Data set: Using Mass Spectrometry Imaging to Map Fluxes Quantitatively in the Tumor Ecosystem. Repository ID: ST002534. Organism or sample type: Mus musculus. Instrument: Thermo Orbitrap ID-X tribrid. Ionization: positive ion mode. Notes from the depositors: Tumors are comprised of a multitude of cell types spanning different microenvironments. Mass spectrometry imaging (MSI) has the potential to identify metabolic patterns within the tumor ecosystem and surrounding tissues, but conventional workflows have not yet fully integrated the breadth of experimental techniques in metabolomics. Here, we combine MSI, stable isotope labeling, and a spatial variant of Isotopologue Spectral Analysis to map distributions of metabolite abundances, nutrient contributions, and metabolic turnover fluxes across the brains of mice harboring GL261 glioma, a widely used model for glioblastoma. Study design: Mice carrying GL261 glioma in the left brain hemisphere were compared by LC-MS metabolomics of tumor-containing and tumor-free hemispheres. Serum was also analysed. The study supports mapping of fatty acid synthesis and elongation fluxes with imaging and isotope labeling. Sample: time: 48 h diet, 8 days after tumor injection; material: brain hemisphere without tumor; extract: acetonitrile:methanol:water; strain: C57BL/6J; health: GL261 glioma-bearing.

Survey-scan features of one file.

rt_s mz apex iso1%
37 92.037 8.8e5 5
37 212.095 4.5e5 7
37 81.045 1.6e5 -
37 79.042 1.4e5 -
40 790.559 2.3e5 65
40 92.036 1.9e5 -
40 92.949 1.4e5 -
40 812.544 1.1e5 53
40 884.543 9.4e4 -
42 836.543 3.8e6 61
42 788.544 2.1e5 61
42 840.575 8.8e4 -
44 792.554 2.0e6 45
44 839.554 7.1e5 45
44 680.480 5.6e5 41
44 663.454 3.6e5 40
44 427.367 2.7e5 -
44 879.572 1.7e5 -
44 740.523 1.6e5 32
44 662.572 1.5e5 -
44 564.535 1.5e5 -
44 796.585 1.5e5 -
44 780.591 1.2e5 35
44 665.582 1.0e5 -
44 810.681 1.0e5 -
44 824.648 9.4e4 -
45 427.378 3.9e6 29
45 834.600 2.5e6 54
45 444.405 1.5e6 26
45 748.528 9.9e5 57
45 768.554 9.7e5 45
45 776.559 8.5e5 49
45 764.523 6.3e5 34
45 752.559 4.5e5 46
45 774.543 4.4e5 70
45 819.613 3.7e5 80
45 818.609 3.5e5 -
45 724.528 3.1e5 50
45 797.620 2.5e5 -
45 795.564 2.4e5 31
45 767.534 2.2e5 38
45 728.560 2.2e5 51
45 838.631 2.1e5 68
45 815.599 1.8e5 -
45 799.627 1.7e5 -
45 854.569 1.3e5 39
45 315.253 1.3e5 -
45 702.544 1.2e5 -
45 744.554 9.7e4 66
45 878.569 9.1e4 -
47 832.585 1.1e6 63
47 767.608 4.1e5 -
47 173.477 3.1e5 -
47 790.596 2.2e5 -
47 734.539 1.5e5 -
47 744.603 1.4e5 -
47 823.644 1.0e5 -
49 760.585 2.2e7 47
49 734.570 6.7e6 43
49 782.570 5.4e6 51
49 810.600 4.9e6 51
49 806.570 4.4e6 50
49 763.595 4.3e6 41
49 788.616 3.8e6 47
49 786.601 2.0e6 50
49 785.580 1.6e6 29
49 809.582 1.6e6 27
49 758.570 1.0e6 52
49 84.509 9.7e5 -
49 772.625 7.9e5 -
49 771.622 7.6e5 -
49 737.580 7.3e5 38
49 775.636 7.0e5 65
49 770.619 6.7e5 -
49 769.615 5.7e5 -
49 837.611 5.3e5 46
49 746.607 4.5e5 69
49 84.621 4.2e5 -
49 794.609 3.8e5 -
49 795.613 3.4e5 -
49 793.607 3.2e5 -
49 81.618 2.6e5 -
49 791.599 2.5e5 -
49 86.952 1.9e5 -
49 814.595 1.7e5 -
49 90.066 1.6e5 -
49 746.570 1.5e5 48
49 84.844 1.4e5 -
49 87.624 1.3e5 -
49 823.626 1.3e5 55
49 89.618 1.2e5 -
50 732.554 1.6e6 46
50 773.629 9.1e5 -
50 774.632 7.8e5 -
50 729.591 5.1e5 55
50 768.612 5.0e5 -
50 817.606 3.2e5 -
50 792.603 3.1e5 -
50 706.538 3.0e5 46
50 113.060 3.0e5 13
